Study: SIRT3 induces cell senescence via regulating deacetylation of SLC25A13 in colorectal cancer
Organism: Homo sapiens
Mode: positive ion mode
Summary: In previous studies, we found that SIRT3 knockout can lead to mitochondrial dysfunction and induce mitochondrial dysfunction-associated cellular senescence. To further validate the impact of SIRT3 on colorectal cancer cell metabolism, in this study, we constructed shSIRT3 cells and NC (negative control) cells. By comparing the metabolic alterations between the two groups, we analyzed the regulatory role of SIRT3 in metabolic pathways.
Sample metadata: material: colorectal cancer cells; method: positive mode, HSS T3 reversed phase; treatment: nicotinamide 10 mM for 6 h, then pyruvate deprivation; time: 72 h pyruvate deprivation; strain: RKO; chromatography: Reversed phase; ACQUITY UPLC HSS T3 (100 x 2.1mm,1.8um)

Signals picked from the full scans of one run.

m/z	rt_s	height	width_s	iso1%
171.148	76	1.7e6	3	-
265.929	76	1.7e6	4	-
200.858	76	1.4e6	3	-
152.068	76	1.0e6	11	-
472.691	76	8.2e5	3	-
192.998	76	8.2e5	3	-
333.916	76	6.7e5	3	-
201.963	76	5.2e5	4	-
148.003	77	3.8e6	3	-
260.026	77	3.4e6	4	-
372.736	77	3.2e6	3	-
316.775	77	3.1e6	3	-
430.694	77	3.0e6	3	-
432.691	77	2.8e6	3	-
264.012	77	2.8e6	3	-
312.781	77	2.7e6	3	-
199.990	77	2.4e6	3	-
374.733	77	2.4e6	3	-
145.985	77	2.2e6	3	-
257.948	77	1.9e6	3	-
330.752	77	1.8e6	3	-
370.739	77	1.7e6	3	-
260.861	77	1.3e6	4	-
388.710	77	1.3e6	3	-
316.822	77	1.2e6	3	-
243.948	77	7.0e5	3	-
142.026	77	3.9e6	3	-
283.987	77	3.9e6	2	-
207.013	77	3.8e6	3	-
310.997	77	3.8e6	2	-
104.103	77	3.7e6	4	-
180.002	77	2.7e6	3	-
221.987	77	2.7e6	2	-
341.945	77	1.8e6	2	-
104.073	77	1.3e6	3	-
104.141	77	1.2e6	3	-
158.021	77	1.1e6	3	-
234.107	77	6.7e5	3	-
289.943	77	5.6e5	3	-
216.062	78	3.7e6	4	-
333.062	78	3.2e6	3	-
104.111	78	2.9e6	3	-
132.065	78	2.8e6	4	-
126.022	78	2.5e6	7	-
338.049	78	2.0e6	3	-
195.002	78	2.0e6	8	-
289.016	78	1.8e6	3	-
126.054	78	1.3e6	5	-
326.012	78	1.0e6	4	-
287.937	78	8.5e5	5	-
274.989	78	5.5e5	8	-
283.965	78	5.3e5	3	-
399.142	79	3.6e6	3	-
502.998	79	3.0e6	3	-
400.049	79	2.9e6	3	-
481.016	79	2.8e6	3	-
271.963	79	2.7e6	7	-
327.955	79	2.5e6	4	-
249.982	79	2.2e6	5	-
524.980	79	1.8e6	3	-
377.031	79	1.4e6	3	-
229.979	79	1.3e6	4	-
263.072	79	1.1e6	4	-
391.921	79	8.2e5	6	-
469.895	79	7.6e5	4	-
452.051	79	7.6e5	8	-
273.960	79	7.4e5	6	-
113.059	79	6.6e5	3	-
382.864	80	4.1e6	5	-
104.071	80	3.9e6	4	-
189.134	80	2.7e6	3	-
453.922	80	2.4e6	4	-
459.034	80	2.4e6	3	-
317.094	80	2.3e6	3	-
408.088	80	2.2e6	3	-
437.052	80	2.0e6	3	-
313.028	80	1.9e6	8	-
387.976	80	1.8e6	4	-
349.937	80	1.7e6	4	-
551.898	80	1.7e6	4	-
149.057	80	1.6e6	3	-
131.033	80	1.4e6	5	-
247.056	80	1.4e6	5	-
305.973	80	1.3e6	3	-
398.837	80	1.3e6	5	-
622.956	80	1.3e6	3	-
529.916	80	1.3e6	3	-
573.879	80	1.2e6	5	-
124.039	80	9.9e5	4	-
205.067	80	9.9e5	3	-
447.913	80	9.8e5	3	-
425.931	80	9.0e5	4	-
372.085	80	8.0e5	3	-
291.020	80	7.2e5	5	-
622.780	80	6.5e5	3	-
163.059	80	5.8e5	7	-
380.093	80	5.4e5	3	-
742.913	80	5.3e5	3	-
166.052	81	3.8e6	3	-
233.062	81	3.3e6	4	-
221.185	81	2.3e6	3	-
188.034	81	2.1e6	3	-
323.010	81	1.6e6	6	-
269.038	81	1.5e6	5	-
278.879	81	1.4e6	7	-
219.046	81	1.4e6	4	-
116.994	81	1.3e6	6	-
82.065	81	1.1e6	8	-
261.036	81	1.1e6	6	-
424.957	81	9.4e5	6	-
502.822	81	8.5e5	4	-
153.075	81	7.5e5	3	-
121.122	81	7.4e5	8	-
329.922	81	6.0e5	6	-
357.054	81	5.9e5	5	-
225.015	81	5.9e5	6	-
261.010	81	5.2e5	4	-
544.915	81	5.2e5	4	-
216.013	81	4.4e5	3	-
116.010	81	4.1e5	3	-
244.895	81	4.0e5	5	-
207.004	81	4.0e5	4	-
212.042	82	2.4e6	5	-
240.924	82	1.8e6	5	-
249.070	82	1.4e6	3	-
94.065	82	1.4e6	4	-
173.020	82	1.3e6	6	-
100.988	82	1.1e6	6	-
243.025	82	1.1e6	6	-
196.960	82	1.1e6	5	-
402.975	82	1.0e6	6	-
109.028	82	1.0e6	8	-
369.350	82	8.7e5	400	-
155.010	82	8.5e5	3	-
360.882	82	6.7e5	3	-
249.036	82	6.5e5	3	-
298.991	82	6.5e5	3	-
81.034	82	6.0e5	9	-
335.072	82	6.0e5	6	-
91.039	82	5.9e5	6	-
159.041	82	4.9e5	3	-
336.942	82	4.8e5	3	-
215.911	82	4.7e5	5	-
444.002	82	4.3e5	3	-
140.010	82	3.8e5	3	-
297.081	82	3.0e5	6	-
144.101	82	1.9e6	3	-
320.864	82	1.7e6	6	-
324.044	82	1.6e6	6	-
284.051	82	1.3e6	4	-
107.049	82	1.1e6	8	-
113.000	82	1.1e6	5	-
284.887	82	9.8e5	4	-
342.846	82	9.8e5	3	-
253.007	82	9.7e5	8	-
302.062	82	9.5e5	5	-
186.999	82	8.7e5	8	-
404.845	82	8.3e5	5	-
216.984	82	8.1e5	13	-
346.025	82	8.1e5	3	-
113.059	82	7.6e5	7	-
140.994	82	7.6e5	3	-
176.991	82	7.5e5	3	-
238.861	82	5.5e5	3	-
332.072	82	4.9e5	3	-
255.063	82	4.7e5	3	-
219.004	82	4.4e5	8	-
125.059	82	4.2e5	4	-
320.973	82	4.1e5	3	-
362.957	82	3.9e5	16	-
139.086	82	3.5e5	5	-
153.090	82	3.2e5	3	-
144.047	83	4.3e6	3	-
86.097	83	3.5e6	4	-
180.903	83	3.0e6	4	-
260.052	83	2.3e6	5	-
87.081	83	2.2e6	9	-
260.195	83	1.9e6	4	-
302.036	83	1.3e6	4	-
364.036	83	1.1e6	4	-
309.127	83	1.0e6	3	-
260.861	83	1.0e6	5	-
140.081	83	7.5e5	3	-
97.065	83	7.1e5	4	-
200.906	83	7.0e5	3	-
82.074	83	5.6e5	4	-
285.916	83	4.8e5	3	-
81.045	83	4.5e5	8	-
119.085	83	4.4e5	14	-
158.962	83	4.3e5	9	-
113.096	83	3.5e5	8	-
252.106	84	2.8e6	3	-
93.055	84	2.6e6	5	-
365.103	84	1.7e6	4	-
234.096	84	1.2e6	3	-
128.107	84	4.8e5	3	-
222.096	85	4.1e6	5	-
274.090	85	3.5e6	3	-
83.061	85	2.9e6	4	-
214.050	85	2.3e6	3	-
97.028	85	2.2e6	9	-
126.054	85	2.0e6	7	-
200.052	85	2.0e6	4	-
646.041	85	1.4e6	3	-
174.075	85	1.2e6	4	-
227.062	85	9.8e5	3	-
112.039	85	9.4e5	10	-
257.073	85	6.9e5	4	-
262.102	85	6.7e5	5	-
212.016	85	5.1e5	3	-
139.050	85	3.3e5	7	-
370.050	86	4.1e6	3	-
282.118	86	4.0e6	3	-
346.039	86	4.0e6	3	-
386.045	86	3.8e6	3	-
267.057	86	3.6e6	3	-
170.032	86	3.6e6	4	-
369.005	86	3.5e6	3	-
660.996	86	3.5e6	3	-
255.096	86	3.1e6	3	-
176.040	86	2.9e6	3	-
427.093	86	2.7e6	3	-
160.034	86	2.6e6	3	-
309.136	86	2.4e6	3	-
369.248	86	2.3e6	3	-
217.067	86	2.2e6	4	-
128.070	86	2.0e6	8	-
150.077	86	1.7e6	3	-
98.060	86	1.6e6	11	-
184.057	86	1.5e6	3	-
426.989	86	1.3e6	3	-
772.006	86	1.2e6	3	-
222.034	86	1.2e6	4	-
368.021	86	1.2e6	3	-
150.997	86	1.1e6	4	-
158.117	86	9.2e5	3	-
167.081	86	7.5e5	3	-
124.039	87	1.6e6	7	-
408.027	87	1.3e6	3	-
731.988	87	1.0e6	3	-
793.988	87	9.6e5	3	-
160.096	87	6.5e5	11	-
200.974	88	3.4e6	5	-
101.003	88	2.3e6	13	-
216.922	88	1.5e6	8	-
320.932	88	8.8e5	4	-
216.948	88	7.6e5	4	-
194.966	88	5.4e5	6	-
202.179	88	2.9e6	3	-
258.932	88	2.2e6	4	-
241.153	88	1.1e6	3	-
298.950	88	1.0e6	3	-
223.033	88	1.0e6	4	-
316.890	88	7.1e5	5	-
215.138	88	6.9e5	3	-
201.051	88	6.8e5	4	-
211.068	88	6.0e5	7	-
260.929	88	5.9e5	5	-
222.867	88	5.5e5	8	-
185.091	88	5.0e5	8	-
324.806	88	4.2e5	7	-
374.849	88	3.1e5	4	-
414.733	88	2.7e5	8	-
162.049	89	3.5e6	4	-
140.903	89	3.2e6	14	-
96.922	89	3.0e6	10	-
222.887	89	2.2e6	19	-
206.893	89	1.8e6	8	-
280.846	89	1.6e6	11	-
220.008	89	1.6e6	3	-
272.793	89	1.5e6	8	-
312.781	89	1.2e6	9	-
98.919	89	1.2e6	9	-
208.890	89	1.2e6	10	-
148.935	89	6.6e5	14	-
548.608	89	5.3e5	7	-
318.772	89	5.3e5	7	-
154.880	89	5.1e5	9	-
282.008	89	4.8e5	6	-
268.893	89	4.6e5	14	-
434.736	89	4.4e5	10	-
105.073	89	4.4e5	11	-
550.605	89	3.8e5	5	-
506.624	89	3.4e5	6	-
156.877	89	3.3e5	7	-
296.065	89	3.2e5	13	-
191.076	89	3.2e5	10	-
131.010	89	3.1e5	13	-
332.796	89	3.0e5	6	-
90.977	89	2.9e5	13	-
342.798	89	2.8e5	9	-
264.851	89	2.6e5	6	-
254.822	90	4.3e6	8	-
679.101	90	3.7e6	6	26
308.080	90	3.3e6	7	24
258.816	90	2.5e6	9	-
701.083	90	2.2e6	5	27
430.694	90	1.1e6	9	-
723.065	90	1.0e6	5	-
282.843	90	1.0e6	16	-
338.804	90	8.9e5	9	-
200.858	90	7.9e5	9	-
274.790	90	7.3e5	8	-
398.759	90	7.3e5	9	-
316.822	90	6.9e5	16	-
388.710	90	6.9e5	7	-
260.813	90	6.7e5	7	-
318.819	90	6.7e5	16	-
376.730	90	6.5e5	6	-
799.059	90	6.1e5	4	-
446.668	90	5.8e5	7	-
390.707	90	5.8e5	7	-
214.835	90	5.6e5	7	-
454.721	90	5.1e5	8	-
296.820	90	4.6e5	9	-
843.023	90	4.5e5	5	-
402.006	90	4.4e5	4	-
322.810	90	4.3e5	5	-
821.041	90	4.2e5	4	-
328.755	90	4.1e5	6	-
777.077	90	4.1e5	5	-
334.793	90	4.1e5	9	-
354.778	90	4.0e5	7	-
224.864	90	3.8e5	10	-
248.148	90	3.8e5	3	-
781.022	90	3.7e5	4	-
516.673	90	3.6e5	8	-
382.765	90	3.3e5	4	-
436.733	90	3.2e5	7	-
194.117	90	3.2e5	5	-
370.353	90	2.6e5	6	-
198.861	91	2.3e6	10	-
314.778	91	2.2e6	9	-
196.864	91	2.1e6	10	-
372.736	91	1.6e6	9	-
316.775	91	1.6e6	9	-
374.733	91	1.4e6	9	-
432.691	91	1.3e6	8	-
270.796	91	9.8e5	9	-
370.739	91	9.1e5	7	-
490.650	91	8.4e5	8	-
434.688	91	7.4e5	7	-
330.752	91	7.0e5	9	-
428.697	91	6.7e5	5	-
488.653	91	6.5e5	7	-
514.676	91	5.2e5	7	-
396.762	91	5.1e5	9	-
448.665	91	5.0e5	8	-
492.647	91	5.0e5	8	-
112.896	91	5.0e5	14	-
458.715	91	4.9e5	11	-
374.781	91	4.9e5	10	-
606.566	91	4.8e5	5	-
212.838	91	4.7e5	7	-
546.611	91	4.3e5	5	-
504.627	91	3.7e5	5	-
484.114	91	3.5e5	4	-
432.739	91	3.0e5	9	-
169.095	91	2.9e5	25	-
456.718	92	8.0e5	9	-
332.749	92	5.2e5	7	-
142.900	92	4.3e5	15	-
185.041	92	4.3e5	19	-
472.692	92	3.3e5	6	-
386.713	92	3.3e5	7	-
310.903	92	2.9e5	6	-
486.656	92	2.8e5	3	-
156.076	93	2.2e6	11	-
208.981	93	1.7e6	8	-
280.091	93	1.2e6	17	-
230.963	93	1.0e6	8	-
340.801	93	8.0e5	11	-
252.945	93	6.7e5	7	-
110.071	93	5.3e5	15	-
376.778	93	5.0e5	10	-
168.076	93	4.1e5	25	-
122.081	93	3.6e5	14	-
263.122	93	3.5e5	29	-
128.019	93	3.1e5	13	-
331.919	93	2.9e5	10	-
190.012	94	2.1e6	21	-
164.029	94	1.7e6	17	-
142.047	94	1.7e6	19	-
185.989	94	9.2e5	16	-
309.202	94	6.5e5	15	-
219.025	94	6.4e5	11	-
185.031	94	6.2e5	13	-
259.112	94	6.2e5	16	-
156.026	94	6.1e5	18	-
384.845	94	4.2e5	4	-
273.960	94	4.2e5	14	-
276.835	94	3.4e5	10	-
121.069	94	3.3e5	19	-
119.019	94	3.1e5	7	-
197.100	94	3.0e5	11	-
104.110	94	2.7e5	6	-
307.897	94	2.5e5	6	-
239.161	94	2.4e5	6	-
150.013	95	8.5e5	13	-
352.053	95	7.0e5	10	-
